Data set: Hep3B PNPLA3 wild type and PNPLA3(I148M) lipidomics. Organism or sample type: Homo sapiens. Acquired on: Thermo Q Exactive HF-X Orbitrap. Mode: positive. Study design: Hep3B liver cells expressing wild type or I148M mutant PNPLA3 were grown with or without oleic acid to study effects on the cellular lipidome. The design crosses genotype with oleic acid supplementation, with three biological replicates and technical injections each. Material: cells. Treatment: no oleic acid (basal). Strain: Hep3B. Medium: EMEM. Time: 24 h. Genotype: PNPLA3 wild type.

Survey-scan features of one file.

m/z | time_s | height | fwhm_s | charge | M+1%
730.6560 | 580 | 5.5e5 | 21 | - | -
924.2693 | 581 | 8.7e5 | 6 | 1 | 82
710.4729 | 581 | 7.4e5 | 5 | - | -
768.4927 | 582 | 2.2e6 | 16 | 1 | 51
576.5065 | 582 | 1.9e6 | 9 | 1 | 28
1510.0814 | 582 | 8.4e5 | 15 | 1 | 101
784.5660 | 583 | 8.4e5 | 16 | - | -
856.5096 | 583 | 7.5e5 | 9 | - | -
369.3511 | 583 | 5.9e5 | 25 | - | -
711.5401 | 584 | 3.8e6 | 17 | - | -
726.5430 | 584 | 1.6e6 | 14 | 1 | 44
736.3413 | 584 | 1.4e6 | 17 | - | -
724.8004 | 584 | 1.3e6 | 13 | - | -
708.5529 | 584 | 8.1e5 | 11 | - | -
781.4722 | 584 | 6.3e5 | 15 | - | -
799.5680 | 585 | 5.8e5 | 7 | - | -
736.5460 | 585 | 5.7e5 | 14 | - | -
881.5142 | 586 | 4.9e6 | 6 | 1 | 48
1040.6724 | 586 | 3.8e6 | 8 | 1 | 70
313.2732 | 586 | 1.3e6 | 7 | - | -
1589.0622 | 586 | 1.2e6 | 9 | 1 | 91
897.4818 | 586 | 8.3e5 | 5 | - | -
1639.0777 | 586 | 6.2e5 | 7 | - | -
738.6444 | 586 | 5.6e5 | 12 | - | -
1244.7828 | 587 | 3.1e6 | 7 | 1 | 74
750.5634 | 587 | 2.1e6 | 11 | 1 | 38
717.5254 | 587 | 1.9e6 | 19 | - | -
760.4866 | 587 | 1.8e6 | 8 | 1 | 42
1597.0312 | 587 | 1.8e6 | 6 | 1 | 132
1735.0846 | 587 | 1.5e6 | 4 | 1 | 167
523.4717 | 587 | 1.4e6 | 6 | 1 | 36
822.5273 | 587 | 1.2e6 | 13 | - | -
1719.0600 | 587 | 8.8e5 | 4 | 1 | 85
684.2996 | 587 | 6.1e5 | 10 | - | -
1249.7383 | 588 | 2.3e6 | 10 | 1 | 78
1518.0505 | 588 | 6.9e5 | 7 | 1 | 81
597.4874 | 589 | 4.5e6 | 7 | 1 | 40
1761.1010 | 589 | 1.7e6 | 5 | 1 | 107
766.5948 | 589 | 1.2e6 | 19 | 1 | 51
214.4067 | 589 | 1.2e6 | 17 | - | -
